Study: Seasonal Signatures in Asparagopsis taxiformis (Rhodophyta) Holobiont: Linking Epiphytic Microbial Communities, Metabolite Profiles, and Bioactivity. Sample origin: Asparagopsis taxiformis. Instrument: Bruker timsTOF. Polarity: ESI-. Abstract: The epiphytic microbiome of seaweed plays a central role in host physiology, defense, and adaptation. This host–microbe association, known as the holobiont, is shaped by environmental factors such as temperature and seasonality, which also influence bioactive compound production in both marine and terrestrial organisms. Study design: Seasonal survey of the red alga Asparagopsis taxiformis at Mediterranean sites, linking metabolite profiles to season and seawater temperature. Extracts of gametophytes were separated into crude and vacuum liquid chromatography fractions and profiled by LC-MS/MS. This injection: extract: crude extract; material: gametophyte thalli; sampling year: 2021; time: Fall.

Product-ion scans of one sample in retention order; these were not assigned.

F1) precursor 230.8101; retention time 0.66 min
126.9051 / 100.00 | 128.8914 / 16.24 | 230.8125 / 37.28

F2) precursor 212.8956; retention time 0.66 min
170.8459 / 100.00

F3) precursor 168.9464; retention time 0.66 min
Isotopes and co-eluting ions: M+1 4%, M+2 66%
168.9452 / 100.00

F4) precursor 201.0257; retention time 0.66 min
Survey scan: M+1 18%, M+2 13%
113.0448 / 32.08 | 157.0350 / 100.00 | 158.0369 / 31.74 | 159.0134 / 13.65

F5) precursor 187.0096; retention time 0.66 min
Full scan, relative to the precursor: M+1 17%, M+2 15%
115.0261 / 26.39 | 126.9025 / 30.96 | 141.0031 / 61.43 | 143.0210 / 100.00 | 144.0201 / 29.44 | 159.0136 / 36.04

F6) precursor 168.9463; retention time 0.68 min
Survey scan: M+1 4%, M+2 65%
168.9488 / 100.00

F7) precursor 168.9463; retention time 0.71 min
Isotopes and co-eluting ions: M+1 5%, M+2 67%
168.9465 / 100.00

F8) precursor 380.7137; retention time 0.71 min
126.9051 / 100.00 | 380.7139 / 10.73

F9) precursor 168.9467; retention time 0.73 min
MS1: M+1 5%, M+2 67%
110.9415 / 27.95 | 168.9464 / 100.00

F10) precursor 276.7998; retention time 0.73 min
126.9052 / 100.00 | 276.7998 / 36.57

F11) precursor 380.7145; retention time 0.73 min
126.9049 / 100.00 | 380.7142 / 9.55

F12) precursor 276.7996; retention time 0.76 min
126.9052 / 100.00 | 276.7999 / 50.20

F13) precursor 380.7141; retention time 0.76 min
126.9051 / 100.00 | 380.7144 / 11.28

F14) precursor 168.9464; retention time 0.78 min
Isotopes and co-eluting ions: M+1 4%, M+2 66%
168.9476 / 100.00

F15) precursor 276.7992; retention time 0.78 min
126.9053 / 100.00 | 276.7999 / 43.73

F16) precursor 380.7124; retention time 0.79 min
126.9046 / 100.00 | 380.7140 / 17.71

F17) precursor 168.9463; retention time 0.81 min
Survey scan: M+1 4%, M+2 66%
109.9342 / 43.48 | 168.9460 / 100.00

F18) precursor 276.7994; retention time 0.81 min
126.9053 / 100.00 | 276.8004 / 51.17

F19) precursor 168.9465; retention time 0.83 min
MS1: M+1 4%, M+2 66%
109.9313 / 72.90 | 168.9454 / 100.00

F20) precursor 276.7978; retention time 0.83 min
126.9046 / 100.00 | 212.8930 / 5.71 | 276.7987 / 43.92

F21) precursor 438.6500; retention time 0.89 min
126.9055 / 32.81 | 311.7460 / 100.00 | 313.7405 / 19.01 | 436.6470 / 4.75 | 438.6496 / 32.69

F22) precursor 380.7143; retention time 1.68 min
126.9050 / 100.00 | 278.8820 / 3.50 | 380.7142 / 16.82

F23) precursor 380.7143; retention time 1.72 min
126.9046 / 100.00 | 380.7142 / 17.11

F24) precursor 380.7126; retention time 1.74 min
126.9051 / 100.00 | 380.7135 / 24.32

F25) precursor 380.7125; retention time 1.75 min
126.9046 / 100.00 | 380.7110 / 20.02

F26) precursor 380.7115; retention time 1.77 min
126.9050 / 100.00 | 180.0727 / 3.56 | 363.8813 / 2.86 | 380.7126 / 20.13

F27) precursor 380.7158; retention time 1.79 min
126.9047 / 100.00 | 380.7133 / 14.56

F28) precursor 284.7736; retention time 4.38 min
126.9033 / 100.00

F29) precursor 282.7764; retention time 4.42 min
158.8482 / 100.00

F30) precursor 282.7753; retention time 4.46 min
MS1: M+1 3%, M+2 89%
160.8421 / 100.00

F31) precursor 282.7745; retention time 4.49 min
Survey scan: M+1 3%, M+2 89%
116.8903 / 100.00

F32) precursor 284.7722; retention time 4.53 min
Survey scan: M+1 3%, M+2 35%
119.1022 / 55.96 | 126.9039 / 100.00

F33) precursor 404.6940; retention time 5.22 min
126.9057 / 51.22 | 158.8441 / 100.00 | 160.8417 / 54.88

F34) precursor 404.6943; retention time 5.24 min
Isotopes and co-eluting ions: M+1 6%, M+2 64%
126.9034 / 100.00 | 160.8422 / 74.56

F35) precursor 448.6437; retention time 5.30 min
126.9025 / 100.00

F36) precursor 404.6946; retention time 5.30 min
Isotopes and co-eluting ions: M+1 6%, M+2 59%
160.8436 / 100.00

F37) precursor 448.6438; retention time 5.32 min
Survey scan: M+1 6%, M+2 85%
126.9050 / 100.00

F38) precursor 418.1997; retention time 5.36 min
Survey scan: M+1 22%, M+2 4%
163.0860 / 100.00 | 252.0909 / 54.10 | 280.1123 / 47.07 | 418.2028 / 76.46

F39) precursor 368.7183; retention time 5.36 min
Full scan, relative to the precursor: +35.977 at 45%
126.9044 / 100.00

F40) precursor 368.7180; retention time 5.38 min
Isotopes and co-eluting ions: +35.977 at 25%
126.9068 / 100.00

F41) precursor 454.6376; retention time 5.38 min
126.9043 / 100.00

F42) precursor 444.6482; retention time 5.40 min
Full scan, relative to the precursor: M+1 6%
126.9067 / 100.00

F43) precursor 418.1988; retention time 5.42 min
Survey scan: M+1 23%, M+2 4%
118.0389 / 21.50 | 126.9059 / 24.50 | 163.0879 / 75.98 | 188.0809 / 21.00 | 189.0885 / 21.50 | 190.1012 / 54.98 | 218.0917 / 22.50 | 252.0853 / 21.50 | 310.1330 / 33.50 | 418.1973 / 100.00

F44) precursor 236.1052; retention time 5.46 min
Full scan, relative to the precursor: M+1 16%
177.0906 / 100.00

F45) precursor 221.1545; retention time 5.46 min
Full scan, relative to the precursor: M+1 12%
220.1474 / 100.00 | 221.1553 / 84.52

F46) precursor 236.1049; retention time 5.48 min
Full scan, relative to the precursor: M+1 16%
192.1175 / 100.00 | 218.0950 / 57.32

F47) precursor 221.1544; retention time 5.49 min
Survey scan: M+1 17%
205.1239 / 97.17 | 221.1550 / 100.00

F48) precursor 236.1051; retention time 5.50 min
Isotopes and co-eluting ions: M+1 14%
177.0924 / 100.00

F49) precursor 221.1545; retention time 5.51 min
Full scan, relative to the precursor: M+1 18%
205.1191 / 41.28 | 221.1561 / 100.00

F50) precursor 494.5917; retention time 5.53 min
126.9056 / 100.00

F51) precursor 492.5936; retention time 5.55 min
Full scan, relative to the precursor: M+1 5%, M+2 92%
126.9053 / 100.00

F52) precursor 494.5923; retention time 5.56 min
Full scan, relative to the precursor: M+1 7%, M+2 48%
126.9042 / 100.00 | 412.8713 / 45.46 | 451.8330 / 42.04

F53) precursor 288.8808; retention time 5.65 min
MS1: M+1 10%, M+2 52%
182.9180 / 100.00

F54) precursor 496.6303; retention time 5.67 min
126.9052 / 100.00

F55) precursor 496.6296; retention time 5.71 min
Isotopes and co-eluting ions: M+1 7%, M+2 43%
126.9039 / 100.00

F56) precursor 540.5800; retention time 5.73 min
126.9041 / 100.00

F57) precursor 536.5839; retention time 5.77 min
126.9053 / 100.00

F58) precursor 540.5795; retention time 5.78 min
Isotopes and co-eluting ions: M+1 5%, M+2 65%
126.9053 / 100.00

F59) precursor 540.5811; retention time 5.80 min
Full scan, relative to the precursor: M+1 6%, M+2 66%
126.9019 / 100.00

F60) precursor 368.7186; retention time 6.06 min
152.0838 / 100.00

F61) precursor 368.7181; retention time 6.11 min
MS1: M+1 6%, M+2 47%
209.1535 / 100.00

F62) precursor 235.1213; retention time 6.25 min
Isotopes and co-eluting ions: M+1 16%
177.0912 / 100.00 | 235.1251 / 63.28

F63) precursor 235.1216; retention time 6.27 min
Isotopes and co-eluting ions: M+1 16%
177.0917 / 100.00 | 235.1200 / 67.04

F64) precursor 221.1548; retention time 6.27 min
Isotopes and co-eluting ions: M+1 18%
221.1499 / 100.00

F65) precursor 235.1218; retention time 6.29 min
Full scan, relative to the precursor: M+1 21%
177.0933 / 66.99 | 192.0696 / 37.99 | 235.1202 / 100.00

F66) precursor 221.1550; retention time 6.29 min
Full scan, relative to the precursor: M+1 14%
156.9421 / 46.24 | 221.1545 / 100.00

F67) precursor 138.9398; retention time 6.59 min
115.9219 / 100.00

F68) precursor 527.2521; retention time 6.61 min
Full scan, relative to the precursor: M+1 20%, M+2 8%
126.9039 / 58.94 | 527.2523 / 100.00

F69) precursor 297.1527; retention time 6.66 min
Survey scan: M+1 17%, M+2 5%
183.0121 / 35.72 | 297.1528 / 100.00

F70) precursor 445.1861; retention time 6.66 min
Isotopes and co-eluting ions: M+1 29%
126.9043 / 100.00

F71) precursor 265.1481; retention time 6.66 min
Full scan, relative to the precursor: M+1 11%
265.1490 / 100.00

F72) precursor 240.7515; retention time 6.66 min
240.7519 / 100.00

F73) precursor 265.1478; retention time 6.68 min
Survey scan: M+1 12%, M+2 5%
265.1473 / 100.00

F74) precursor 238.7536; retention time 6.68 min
152.9679 / 42.55 | 221.0697 / 100.00

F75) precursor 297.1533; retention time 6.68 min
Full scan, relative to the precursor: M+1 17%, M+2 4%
183.0141 / 33.45 | 297.1534 / 100.00

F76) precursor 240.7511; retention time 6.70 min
222.0679 / 100.00

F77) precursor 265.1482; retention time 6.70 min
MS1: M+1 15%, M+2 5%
221.1543 / 22.45 | 261.5331 / 25.51 | 265.1486 / 100.00

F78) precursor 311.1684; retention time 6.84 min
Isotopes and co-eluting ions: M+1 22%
183.0126 / 13.60 | 311.1678 / 100.00

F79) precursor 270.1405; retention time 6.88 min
188.9374 / 100.00

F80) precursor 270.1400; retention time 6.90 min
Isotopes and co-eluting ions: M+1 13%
270.1367 / 100.00

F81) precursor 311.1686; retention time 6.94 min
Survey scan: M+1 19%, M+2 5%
183.0102 / 5.37 | 311.1693 / 100.00

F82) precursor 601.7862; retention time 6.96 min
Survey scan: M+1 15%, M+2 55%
126.9046 / 100.00 | 379.8718 / 71.68

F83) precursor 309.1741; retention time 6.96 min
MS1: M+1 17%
309.1742 / 100.00

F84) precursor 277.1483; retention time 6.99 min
277.1483 / 100.00

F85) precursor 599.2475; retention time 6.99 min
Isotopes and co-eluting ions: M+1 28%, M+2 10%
111.0841 / 52.39 | 116.9280 / 44.04 | 126.9049 / 100.00 | 246.9882 / 89.31 | 303.0141 / 84.52 | 423.1629 / 52.39

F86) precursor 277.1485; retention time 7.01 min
126.9055 / 100.00

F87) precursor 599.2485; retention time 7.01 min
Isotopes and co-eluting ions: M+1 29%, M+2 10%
126.9055 / 100.00 | 164.9857 / 28.37 | 182.9987 / 38.06 | 186.9690 / 41.04 | 228.9785 / 45.53 | 246.9915 / 40.31 | 303.0156 / 64.94 | 423.1790 / 64.94 | 481.2486 / 30.59

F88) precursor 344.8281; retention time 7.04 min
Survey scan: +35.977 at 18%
126.9046 / 100.00 | 344.8297 / 35.86

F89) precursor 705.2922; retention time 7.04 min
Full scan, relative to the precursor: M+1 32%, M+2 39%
126.9044 / 100.00 | 277.1497 / 22.53 | 466.9790 / 13.38 | 705.2877 / 53.17

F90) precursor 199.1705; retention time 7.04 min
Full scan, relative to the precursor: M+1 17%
199.0445 / 48.10 | 199.1694 / 100.00

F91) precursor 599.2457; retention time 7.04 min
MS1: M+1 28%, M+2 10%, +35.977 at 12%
116.9287 / 65.19 | 126.9047 / 100.00 | 128.9315 / 60.69 | 246.9868 / 96.63 | 277.1489 / 48.32 | 321.0242 / 41.58

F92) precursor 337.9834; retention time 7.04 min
277.6492 / 100.00

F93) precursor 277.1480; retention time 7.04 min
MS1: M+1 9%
126.9052 / 26.78 | 277.1471 / 100.00

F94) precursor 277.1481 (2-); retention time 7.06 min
274.1810 / 3.11 | 275.1870 / 2.89 | 277.1493 / 100.00 | 279.1410 / 4.14 | 457.3382 / 14.59

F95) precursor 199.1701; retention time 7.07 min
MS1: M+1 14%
116.9299 / 58.20 | 199.1697 / 100.00

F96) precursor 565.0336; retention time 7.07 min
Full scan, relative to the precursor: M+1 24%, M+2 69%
116.9234 / 29.86 | 126.9041 / 100.00 | 455.1059 / 72.22 | 457.0958 / 36.82 | 484.2797 / 34.03 | 493.0817 / 34.03 | 527.0488 / 25.68 | 529.0552 / 45.14 | 565.0287 / 29.17

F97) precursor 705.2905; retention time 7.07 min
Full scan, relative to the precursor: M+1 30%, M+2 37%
126.9026 / 100.00 | 277.1479 / 32.10 | 705.2961 / 89.45

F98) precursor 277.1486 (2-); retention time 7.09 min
217.1093 / 2.71 | 277.1483 / 100.00 | 457.3387 / 8.12 | 459.3302 / 2.84 | 467.7436 / 2.45

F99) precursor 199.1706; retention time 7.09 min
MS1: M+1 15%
199.1722 / 100.00

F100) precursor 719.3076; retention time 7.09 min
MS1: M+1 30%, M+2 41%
126.9038 / 100.00 | 701.2966 / 22.01 | 719.3113 / 96.19
